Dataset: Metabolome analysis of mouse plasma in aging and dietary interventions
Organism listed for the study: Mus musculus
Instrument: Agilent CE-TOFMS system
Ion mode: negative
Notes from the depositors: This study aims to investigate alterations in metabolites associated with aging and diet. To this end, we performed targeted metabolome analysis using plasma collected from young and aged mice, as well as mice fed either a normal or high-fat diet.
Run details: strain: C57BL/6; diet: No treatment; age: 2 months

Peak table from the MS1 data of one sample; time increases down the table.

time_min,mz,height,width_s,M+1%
20.41,61.154,2.6e3,7,-
20.41,137.044,1.5e3,4,-
20.43,59.983,1.3e4,19,-
20.43,59.896,9.1e3,7,-
20.44,119.778,1.0e4,5,-
20.44,121.227,2.5e3,8,-
20.44,118.211,2.2e3,4,-
20.44,62.085,1.4e3,13,-
20.46,58.807,4.5e3,5,-
20.47,61.450,2.0e3,4,-
20.47,61.473,1.9e3,6,-
20.47,155.004,1.5e3,23,-
20.48,119.713,1.3e4,6,-
20.48,120.799,3.1e3,5,-
20.48,118.490,2.1e3,7,-
20.48,682.031,1.9e3,7,-
20.48,121.972,1.5e3,7,-
20.48,696.025,1.5e3,19,-
20.50,59.711,1.3e4,5,-
20.50,61.090,3.3e3,5,-
20.50,62.028,2.4e3,4,-
20.50,77.993,2.3e3,4,-
20.50,118.819,1.8e3,4,-
20.50,61.916,1.4e3,5,-
20.51,60.252,6.2e3,6,-
20.51,61.948,1.5e3,5,-
20.53,60.121,9.1e3,5,-
20.53,60.541,4.1e3,4,-
20.53,118.287,2.2e3,5,-
20.54,117.972,1.7e3,6,-
20.56,118.350,2.2e3,7,-
20.56,118.540,2.0e3,9,-
20.56,137.048,1.7e3,13,-
20.57,60.093,1.0e4,7,-
20.57,123.994,1.9e3,5,-
20.58,59.734,1.3e4,3,-
20.58,59.851,9.6e3,4,-
20.58,120.173,8.3e3,10,-
20.58,59.950,8.0e3,9,-
20.58,118.426,2.2e3,9,-
20.58,61.509,1.9e3,5,-
20.59,58.537,3.1e3,4,-
20.60,92.147,7.4e3,5,-
20.60,92.370,2.1e3,5,-
20.61,121.240,2.5e3,6,-
20.61,121.465,2.1e3,5,-
20.61,121.496,1.9e3,5,-
20.61,118.578,1.9e3,5,-
20.61,118.755,1.8e3,7,-
20.63,120.869,3.0e3,10,-
20.63,118.136,2.4e3,5,-
20.63,194.989,1.6e3,43,-
20.65,60.945,2.7e3,9,-
20.66,92.191,3.6e3,17,-
20.66,121.343,2.3e3,4,-
20.66,118.230,2.1e3,8,-
20.66,118.711,1.9e3,5,-
20.66,61.482,1.8e3,5,-
20.67,75.980,1.7e3,43,-
20.68,58.941,4.7e3,5,-
20.68,58.968,4.6e3,7,-
20.68,118.647,2.0e3,7,-
20.70,58.901,4.3e3,9,-
20.70,58.547,3.4e3,6,-
20.71,120.479,4.7e3,5,-
20.71,60.650,3.5e3,3,-
20.73,61.090,3.3e3,9,-
20.73,60.909,2.7e3,7,-
20.73,61.186,2.5e3,3,-
20.73,154.999,1.6e3,4,-
20.74,118.476,2.0e3,9,-
20.74,121.676,1.7e3,4,-
20.74,121.843,1.5e3,5,-
20.75,61.336,2.2e3,8,-
20.75,118.135,2.2e3,3,-
20.75,61.893,1.4e3,5,-
20.76,134.047,2.1e3,5,-
20.77,120.997,2.6e3,10,-
20.77,61.683,1.7e3,4,-
20.78,60.166,7.6e3,14,-
20.78,120.409,4.7e3,5,-
20.78,61.820,1.6e3,9,-
20.79,58.758,4.4e3,4,-
20.79,199.170,3.1e3,18,-
20.80,77.025,2.1e3,5,-
20.81,60.931,2.7e3,4,-
20.81,121.573,1.9e3,3,-
20.83,59.979,1.3e4,15,-
20.83,123.990,1.8e3,13,-
20.84,59.914,8.3e3,12,-
20.84,60.184,7.2e3,13,-
20.84,118.616,2.0e3,5,-
20.84,61.765,1.6e3,4,-
20.85,119.898,8.4e3,3,-
20.85,61.610,1.9e3,5,-
20.86,60.093,1.1e4,27,-
20.86,60.207,6.7e3,6,-
20.86,58.714,4.3e3,5,-
20.86,118.971,1.8e3,4,-
20.87,60.850,2.9e3,8,-
20.87,60.891,2.7e3,9,-
20.87,118.819,1.9e3,5,-
20.87,61.701,1.7e3,21,-
20.88,61.541,1.9e3,5,-
20.89,118.673,1.9e3,7,-
20.89,118.718,1.7e3,4,-
20.89,106.026,1.6e3,6,-
20.90,121.407,2.1e3,7,-
20.90,118.882,1.7e3,8,-
20.91,60.831,2.9e3,6,-
20.91,137.048,1.6e3,12,-
20.93,60.600,3.8e3,6,-
20.93,120.773,3.2e3,9,-
20.93,92.470,1.7e3,5,-
20.94,92.292,2.8e3,11,-
20.94,96.970,1.4e3,5,-
20.94,61.861,1.4e3,5,-
20.95,73.031,1.5e3,71,-
20.96,119.689,1.2e4,7,-
20.96,120.281,5.8e3,7,-
20.97,118.755,1.9e3,5,-
20.98,61.094,3.4e3,5,-
21.00,59.979,1.3e4,8,-
21.00,342.087,1.7e3,18,-
21.00,61.884,1.5e3,7,-
21.02,92.162,4.3e3,11,-
21.02,92.191,3.6e3,9,-
21.02,121.535,1.9e3,5,-
21.02,106.022,1.6e3,11,-
21.03,61.172,2.7e3,5,-
21.04,119.988,7.0e3,6,-
21.04,61.240,2.5e3,6,-
21.04,61.610,1.7e3,5,-
21.05,58.830,4.3e3,3,-
21.05,137.044,1.6e3,11,-
21.06,120.332,5.5e3,7,-
21.07,60.645,3.7e3,7,-
21.07,61.336,2.1e3,5,-
21.07,61.445,2.0e3,4,-
21.07,194.984,1.6e3,11,-
21.08,121.265,2.4e3,7,-
21.08,118.965,1.9e3,5,-
21.09,120.211,7.5e3,5,-
21.09,58.967,4.5e3,5,-
21.12,58.847,4.4e3,4,-
21.13,307.119,3.4e3,15,-
21.14,123.994,1.8e3,6,-
21.15,121.477,2.0e3,6,-
21.16,137.048,1.5e3,12,-
21.18,59.779,1.2e4,11,-
21.18,106.021,1.6e3,6,-
21.19,60.546,4.1e3,6,-
21.19,60.954,2.6e3,3,-
21.20,59.979,1.3e4,9,-
21.20,92.191,3.5e3,5,-
21.20,194.984,1.5e3,3,-
21.22,60.166,7.4e3,21,-
21.22,61.090,3.3e3,12,-
21.22,123.990,2.2e3,6,-
21.24,121.137,3.1e3,5,-
21.25,60.745,3.2e3,9,-
21.26,60.609,3.8e3,3,-
21.27,61.783,1.5e3,7,-
21.27,61.820,1.4e3,7,-
21.28,119.689,1.4e4,6,-
21.28,60.284,6.0e3,10,-
21.28,61.728,1.6e3,9,-
21.29,120.268,5.9e3,5,-
21.29,118.705,1.9e3,9,-
21.29,61.678,1.7e3,11,-
21.30,60.202,6.5e3,5,-
21.32,62.090,1.5e3,7,-
21.33,92.133,7.8e3,11,-
21.33,92.163,4.5e3,7,-
21.33,122.053,2.8e3,7,-
21.34,118.895,1.7e3,5,-
21.34,121.875,1.4e3,5,-
21.35,58.554,3.3e3,9,-
21.35,61.373,2.0e3,6,-
21.35,61.601,1.7e3,3,-
21.35,121.830,1.6e3,11,-
21.35,61.810,1.5e3,4,-
21.36,60.732,3.3e3,6,-
21.36,120.767,3.2e3,6,-
21.36,62.028,2.3e3,5,-
21.36,61.445,2.0e3,5,-
21.36,106.022,1.8e3,38,-
21.38,120.243,6.4e3,5,-
21.38,58.972,4.5e3,5,-
21.38,60.827,2.8e3,6,-
21.39,120.191,8.2e3,3,-
21.39,60.374,5.0e3,7,-
21.39,682.021,1.9e3,4,-
21.39,121.612,1.7e3,4,-
21.40,58.767,4.3e3,5,-
21.40,61.555,1.8e3,7,-
21.42,119.873,8.8e3,5,-
21.42,92.191,3.5e3,17,-
21.43,59.983,1.3e4,19,-
21.43,121.176,2.7e3,5,-
21.43,121.625,1.7e3,3,-
21.44,121.528,2.0e3,6,-
21.44,92.504,1.6e3,5,-
21.45,60.166,7.5e3,17,-
21.45,194.984,1.5e3,7,-
21.46,92.342,2.4e3,7,-
21.48,118.927,1.9e3,7,-
21.48,118.794,1.7e3,6,-
21.49,59.941,8.2e3,3,-
21.51,120.173,8.4e3,10,-
21.51,60.185,7.3e3,41,-
21.51,58.901,4.3e3,5,-
21.51,60.936,2.6e3,5,-
21.52,58.942,4.9e3,6,-
21.52,60.491,4.6e3,4,-
21.52,121.214,2.6e3,6,-
21.53,118.959,1.9e3,11,-
21.54,120.869,2.9e3,3,-
21.54,121.741,1.7e3,5,-
21.55,682.020,2.2e3,94,-
21.55,121.766,1.7e3,8,-
21.56,121.285,2.3e3,4,-
21.58,92.146,7.7e3,19,-
21.58,60.207,6.6e3,6,-
21.58,60.473,4.5e3,5,-
21.58,75.980,2.1e3,51,-
21.62,59.932,8.5e3,6,-
21.62,60.410,5.0e3,3,-
21.62,121.137,3.0e3,7,-
21.62,118.857,1.8e3,5,-
21.63,59.979,1.3e4,5,-
21.63,61.090,3.3e3,8,-
21.63,118.540,2.1e3,3,-
21.64,120.332,5.6e3,7,-
21.64,118.933,2.0e3,7,-
21.65,61.113,3.1e3,5,-
21.65,60.918,2.7e3,5,-
21.67,121.555,2.0e3,3,-
21.67,121.773,1.6e3,7,-
21.69,60.813,3.0e3,5,-
21.71,58.758,4.3e3,6,-
21.71,92.314,2.5e3,6,-
21.71,134.044,2.5e3,171,-
21.71,89.024,1.5e3,46,-
21.72,121.701,1.7e3,5,-
21.73,60.113,9.5e3,5,-
21.73,61.893,1.5e3,6,-
21.74,119.713,1.2e4,8,-
21.74,60.691,3.4e3,5,-
21.74,118.774,1.9e3,7,-
21.76,137.048,1.4e3,16,-
21.77,58.624,4.2e3,8,-
21.77,121.227,2.8e3,9,-
21.77,123.990,2.2e3,5,-
21.77,118.654,2.0e3,8,-
21.77,155.004,1.5e3,126,-
21.78,60.093,1.1e4,37,-
21.78,60.203,6.6e3,7,-
21.78,60.936,2.5e3,6,-
21.78,61.541,1.9e3,8,-
21.78,61.646,1.7e3,8,-
21.79,119.962,7.5e3,7,-
21.79,61.163,2.7e3,12,-
21.81,120.384,5.0e3,5,-
21.81,121.998,1.5e3,8,-
21.81,77.022,1.4e3,11,-
21.82,122.052,2.7e3,5,-
21.82,61.806,1.6e3,6,-
21.82,121.791,1.6e3,7,-
21.83,120.690,3.4e3,7,-
21.83,121.509,2.0e3,7,-
21.83,61.632,1.8e3,7,-
21.83,62.104,1.5e3,6,-
21.84,121.535,2.0e3,5,-
21.85,59.824,1.0e4,10,-
21.85,61.108,3.4e3,5,-
21.85,118.363,2.1e3,6,-
21.86,58.710,4.4e3,5,-
21.87,119.937,7.7e3,5,-
21.87,120.281,6.4e3,9,-
21.87,60.320,5.4e3,4,-
21.88,194.984,1.6e3,24,-
21.89,60.121,9.3e3,10,-
21.89,60.166,7.6e3,3,-
21.92,118.934,1.9e3,15,-
21.92,137.044,1.5e3,7,-
21.93,120.174,8.2e3,15,-
21.93,60.587,3.7e3,5,-
21.93,121.843,1.6e3,7,-
21.94,120.985,2.6e3,3,-
21.94,62.085,1.4e3,3,-
21.95,59.979,1.3e4,5,-
21.95,60.818,3.1e3,8,-
21.95,118.813,1.7e3,7,-
21.96,92.133,8.3e3,12,-
21.96,118.439,1.9e3,5,-
21.98,118.079,2.1e3,11,-
21.99,92.269,2.9e3,6,-
22.01,60.166,7.2e3,21,-
22.01,118.287,2.2e3,6,-
22.02,120.364,5.0e3,5,-
22.02,75.983,1.7e3,5,-
22.03,60.773,3.1e3,10,-
22.03,122.047,3.0e3,3,-
22.06,60.379,5.1e3,4,-
22.06,118.781,1.7e3,7,-
22.07,121.215,2.5e3,5,-
22.07,121.292,2.2e3,7,-
22.08,59.983,1.3e4,15,-
22.08,60.501,4.2e3,9,-
22.08,121.458,2.0e3,5,-
22.08,61.591,1.8e3,12,-
22.10,59.744,1.2e4,4,-
22.11,118.927,2.0e3,15,-
22.11,123.990,1.9e3,4,-
22.12,119.899,8.2e3,7,-
22.12,118.452,2.0e3,5,-
22.12,61.569,1.9e3,5,-
22.12,137.048,1.5e3,12,-
22.13,60.148,7.4e3,5,-
22.13,61.136,2.9e3,6,-
22.13,118.413,2.3e3,9,-
22.14,61.628,1.6e3,4,-
22.15,120.173,8.3e3,11,-
22.15,121.202,2.5e3,5,-
22.15,61.683,1.7e3,5,-
22.15,117.934,1.5e3,9,-
22.16,118.274,2.2e3,5,-
22.17,120.729,3.3e3,8,-
22.18,60.234,6.1e3,7,-
22.20,60.320,5.4e3,5,-
22.21,61.363,2.1e3,6,-
22.22,92.370,2.0e3,7,-
22.22,92.482,1.7e3,5,-
22.23,58.968,4.7e3,5,-
22.23,60.438,4.7e3,8,-
22.23,61.145,2.7e3,7,-
22.23,61.573,1.7e3,6,-
22.24,118.965,1.9e3,8,-
22.25,121.574,1.9e3,6,-
22.26,123.994,2.1e3,4,-
22.26,121.637,1.8e3,7,-
22.27,92.213,3.3e3,7,-
22.28,92.132,7.7e3,11,-
22.28,92.163,4.2e3,5,-
22.28,61.336,2.2e3,7,-
22.28,96.970,1.6e3,28,-
22.28,77.025,1.6e3,11,-
22.30,121.143,3.1e3,6,-
22.31,119.988,6.8e3,4,-
22.33,59.680,1.4e4,7,-
22.33,60.121,9.4e3,17,-
22.33,60.148,7.6e3,5,-
22.33,58.571,3.4e3,8,-
22.33,120.786,3.1e3,5,-
22.33,120.869,2.9e3,7,-
22.33,118.376,2.0e3,5,-
22.33,121.985,1.4e3,5,-
22.34,58.812,4.5e3,5,-
22.34,60.691,3.3e3,3,-
22.34,118.173,2.2e3,9,-
22.38,118.010,2.0e3,5,-
22.38,118.927,1.9e3,5,-
22.40,62.024,2.4e3,7,-
22.41,60.238,6.3e3,5,-
22.41,60.809,2.9e3,6,-
22.41,61.482,2.0e3,6,-
22.42,60.093,1.0e4,17,-
22.42,118.965,1.7e3,5,-
22.43,120.294,5.7e3,6,-
22.44,120.422,4.9e3,8,-
22.44,118.971,1.8e3,7,-
22.44,696.027,1.6e3,49,-
22.47,60.850,2.9e3,7,-
22.48,194.989,1.5e3,67,-
22.50,92.133,7.7e3,6,-
22.50,60.148,7.6e3,5,-
22.50,60.185,7.3e3,18,-
22.50,121.439,2.2e3,4,-
22.51,92.471,1.7e3,8,-
22.52,120.959,2.6e3,5,-
22.52,61.610,1.7e3,8,-
22.53,59.983,1.4e4,19,-
22.54,120.811,3.1e3,5,-
22.54,92.269,2.7e3,3,-
22.54,61.856,1.6e3,13,-
22.54,77.025,1.6e3,6,-
22.55,120.473,4.4e3,6,-
22.55,121.143,3.0e3,7,-
22.55,120.933,2.8e3,3,-
22.55,121.176,2.7e3,7,-
22.55,61.770,1.8e3,7,-
22.56,120.780,3.1e3,8,-
22.56,121.221,2.4e3,7,-
22.59,60.410,4.7e3,6,-
22.59,92.218,3.5e3,6,-
22.59,137.043,1.5e3,11,-
22.60,62.149,1.4e3,5,-
22.62,58.941,4.9e3,9,-
22.62,120.754,3.3e3,5,-
